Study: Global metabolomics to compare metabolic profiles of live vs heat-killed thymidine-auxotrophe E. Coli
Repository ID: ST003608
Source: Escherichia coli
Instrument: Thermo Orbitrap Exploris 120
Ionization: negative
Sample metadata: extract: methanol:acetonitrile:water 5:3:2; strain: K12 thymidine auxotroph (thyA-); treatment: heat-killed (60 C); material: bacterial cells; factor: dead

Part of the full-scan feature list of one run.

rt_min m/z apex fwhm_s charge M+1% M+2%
3.01 495.318 3.2e5 2 1 43 -
3.01 289.070 2.5e5 12 - - -
3.01 588.528 1.4e5 2 - - -
3.01 128.035 1.2e5 21 - - -
3.01 564.250 1.2e5 10 - - -
3.01 275.059 1.1e5 2 - - -
3.01 726.501 9.7e4 6 - - -
3.01 425.071 8.5e4 3 - - -
3.01 91.567 7.6e4 9 - - -
3.02 729.625 5.7e5 3 1 47 -
3.02 65.059 3.4e5 2 - - -
3.02 167.837 3.4e5 6 - - -
3.02 273.075 3.1e5 40 - - -
3.02 313.192 2.4e5 4 - - -
3.02 301.239 2.3e5 2 - - -
3.02 171.832 1.6e5 11 - - -
3.02 604.354 1.4e5 6 - - -
3.02 489.265 1.3e5 5 - - -
3.02 336.966 8.4e4 4 - - -
3.02 91.317 3.0e5 1 - - -
3.02 278.054 2.9e5 10 - - -
3.02 794.580 2.1e5 5 - - -
3.02 533.455 1.1e5 2 - - -
3.03 347.094 7.4e5 56 - - -
3.03 733.434 2.5e5 5 - - -
3.03 539.390 1.7e5 6 - - -
3.03 127.341 1.7e5 3 - - -
3.03 529.297 1.6e5 6 - - -
3.03 138.890 1.6e5 6 - - -
3.03 110.976 1.6e5 9 - - -
3.03 418.344 1.5e5 2 - - -
3.03 623.215 1.3e5 4 - - -
3.03 65.170 1.3e5 2 - - -
3.03 769.670 9.7e4 2 - - -
3.03 353.227 9.7e4 3 - - -
3.03 723.610 7.9e4 3 - - -
3.03 659.379 3.5e5 36 - - -
3.03 422.150 2.1e5 2 - - -
3.03 411.234 1.7e5 14 - - -
3.03 663.506 1.5e5 2 - - -
3.03 162.866 1.5e5 15 - - -
3.03 280.047 1.4e5 4 - - -
3.03 287.994 1.3e5 5 - - -
3.03 816.496 1.3e5 2 - - -
3.03 365.294 1.1e5 1 - - -
3.03 515.362 1.1e5 4 - - -
3.03 343.181 1.1e5 4 - - -
3.03 792.405 1.0e5 3 - - -
3.03 144.041 9.0e4 4 - - -
3.03 115.004 9.0e4 2 - - -
3.03 218.941 8.9e4 2 - - -
3.03 446.171 8.0e4 3 - - -
3.03 280.051 6.7e4 2 - - -
3.04 365.249 7.1e5 23 1 13 -
3.04 796.586 1.9e5 9 - - -
3.04 349.073 1.7e5 4 - - -
3.04 248.582 1.2e5 2 - - -
3.04 824.646 1.1e5 3 - - -
3.04 562.440 1.1e5 3 - - -
3.04 789.592 1.1e5 2 - - -
3.04 792.573 9.6e4 2 - - -
3.04 807.603 9.0e4 1 - - -
3.04 630.370 8.5e4 3 - - -
3.04 500.253 6.8e4 3 - - -
3.04 369.268 7.2e5 3 - - -
3.04 798.593 1.6e5 12 - - -
3.04 261.985 1.6e5 7 - - -
3.04 596.454 1.5e5 8 - - -
3.05 402.141 2.1e5 3 - - -
3.05 755.546 1.4e5 3 - - -
3.05 109.016 1.1e5 4 - - -
3.05 365.302 9.4e4 5 - - -
3.05 83.025 4.1e5 2 - - -
3.05 377.237 7.2e5 3 1 22 -
3.05 112.999 2.4e5 1 - - -
3.05 537.489 2.2e5 1 - - -
3.05 661.359 1.0e5 8 - - -
3.05 493.188 9.6e4 3 - - -
3.05 96.020 9.5e4 4 - - -
3.06 403.138 4.6e5 45 1 18 -
3.06 509.384 4.0e5 7 1 26 -
3.06 433.167 3.3e5 10 1 35 -
3.06 344.170 2.9e5 10 - - -
3.06 661.376 2.3e5 16 - - -
3.06 660.381 2.1e5 12 - - -
3.06 677.583 2.0e5 11 - - -
3.06 457.275 1.6e5 4 - - -
3.06 339.207 1.5e5 3 - - -
3.06 521.334 1.3e5 3 - - -
3.06 199.007 1.2e5 3 - - -
3.06 443.356 1.2e5 3 - - -
3.06 288.073 1.0e5 2 - - -
3.06 419.133 9.4e4 4 - - -
3.06 351.069 8.3e4 6 - - -
3.06 67.950 7.2e4 1 - - -
3.06 923.828 2.0e5 2 1 38 -
3.06 762.425 1.7e5 2 - - -
3.06 722.576 1.1e5 1 - - -
3.06 691.512 9.9e4 5 - - -
3.06 156.945 9.5e4 5 - - -
3.06 769.670 9.4e4 2 - - -
3.07 755.641 2.7e5 2 1 46 -
3.07 546.240 1.0e5 8 - - -
3.07 397.235 9.8e4 9 - - -
3.07 593.259 7.4e4 5 - - -
3.07 694.547 6.6e4 3 - - -
3.07 407.061 1.8e5 7 - - -
3.07 573.331 1.5e5 6 - - -
3.07 669.298 1.4e5 15 - - -
3.07 592.336 1.1e5 5 - - -
3.07 662.378 8.3e4 4 - - -
3.08 127.341 1.8e5 2 - - -
3.08 423.145 1.5e5 7 - - -
3.08 82.972 9.4e4 3 - - -
3.08 395.239 8.1e4 4 - - -
3.08 369.268 6.2e5 2 - - -
3.08 152.884 1.8e5 11 - - -
3.08 365.238 1.2e5 2 - - -
3.08 657.453 1.1e5 2 - - -
3.08 275.059 9.9e4 5 - - -
3.08 447.244 9.2e4 12 - - -
3.09 345.174 1.3e5 17 - - -
3.09 511.334 1.0e5 3 - - -
3.09 899.624 9.6e4 4 - - -
3.09 484.331 8.9e4 3 - - -
3.09 156.866 8.3e4 2 - - -
3.09 160.869 7.1e4 2 - - -
3.09 645.328 6.5e4 1 - - -
3.09 309.174 1.4e5 13 - - -
3.09 298.156 1.2e5 15 - - -
3.09 547.422 1.1e5 11 - - -
3.09 138.020 1.1e5 5 - - -
3.09 229.067 9.8e4 4 - - -
3.09 68.996 9.3e4 2 - - -
3.09 169.389 9.1e4 2 - - -
3.09 331.284 9.1e4 4 - - -
3.10 824.646 1.4e5 3 - - -
3.10 375.070 1.0e5 4 - - -
3.10 793.401 1.0e5 3 - - -
3.10 419.169 1.0e5 2 - - -
3.10 722.506 1.0e5 2 - - -
3.10 480.119 8.8e4 2 - - -
3.10 704.514 7.6e4 3 - - -
3.10 343.177 2.5e5 45 - - -
3.10 70.946 1.7e5 7 - - -
3.10 248.582 1.5e5 3 - - -
3.10 565.245 1.2e5 4 - - -
3.10 535.413 9.0e4 3 - - -
3.10 351.087 8.6e4 9 - - -
3.11 367.246 2.9e5 14 - - -
3.11 91.317 2.8e5 2 - - -
3.11 157.863 1.5e5 15 - - -
3.11 96.020 1.1e5 4 - - -
3.11 404.139 8.2e4 7 - - -
3.11 417.172 2.3e5 4 - - -
3.11 415.211 1.3e5 19 - - -
3.11 690.499 1.1e5 2 - - -
3.11 473.271 1.0e5 4 - - -
3.11 718.531 9.1e4 3 - - -
3.11 178.067 7.3e4 3 - - -
3.12 509.385 4.0e5 9 - - -
3.12 708.580 1.2e5 3 - - -
3.12 831.575 7.6e4 2 - - -
3.12 65.014 1.2e5 7 - - -
3.12 725.283 1.1e5 4 - - -
3.12 277.068 1.0e5 8 - - -
3.12 281.044 6.2e4 2 - - -
3.13 823.645 2.1e5 4 - - -
3.13 361.278 1.4e5 12 - - -
3.13 365.299 8.7e4 3 - - -
3.13 369.268 5.3e5 3 1 13 -
3.13 595.450 2.4e5 18 - - -
3.13 80.975 1.7e5 11 - - -
3.13 127.897 1.1e5 4 - - -
3.13 169.388 1.0e5 3 - - -
3.14 705.580 2.5e5 7 - - -
3.14 336.966 1.1e5 4 - - -
3.14 421.156 7.8e4 3 - - -
3.14 365.289 1.9e5 13 - - -
3.14 723.610 1.2e5 5 - - -
3.14 504.212 1.1e5 12 - - -
3.14 365.233 1.1e5 4 - - -
3.14 661.358 9.8e4 2 - - -
3.14 489.265 8.7e4 2 - - -
3.14 630.370 8.5e4 6 - - -
3.14 313.165 5.9e4 4 - - -
3.14 773.534 5.7e5 3 1 42 -
3.14 110.899 2.7e5 12 - - -
3.14 559.308 1.3e5 4 - - -
3.14 138.890 1.3e5 7 - - -
3.14 657.453 1.2e5 5 - - -
3.14 474.388 1.2e5 2 - - -
3.14 834.579 1.1e5 18 - - -
3.14 510.389 9.4e4 2 - - -
3.14 279.054 7.2e4 3 - - -
3.15 158.871 3.8e5 26 - - -
3.15 216.854 1.4e5 2 - - -
3.15 734.436 1.3e5 16 - - -
3.15 740.516 1.2e5 7 - - -
3.15 641.572 1.0e5 6 - - -
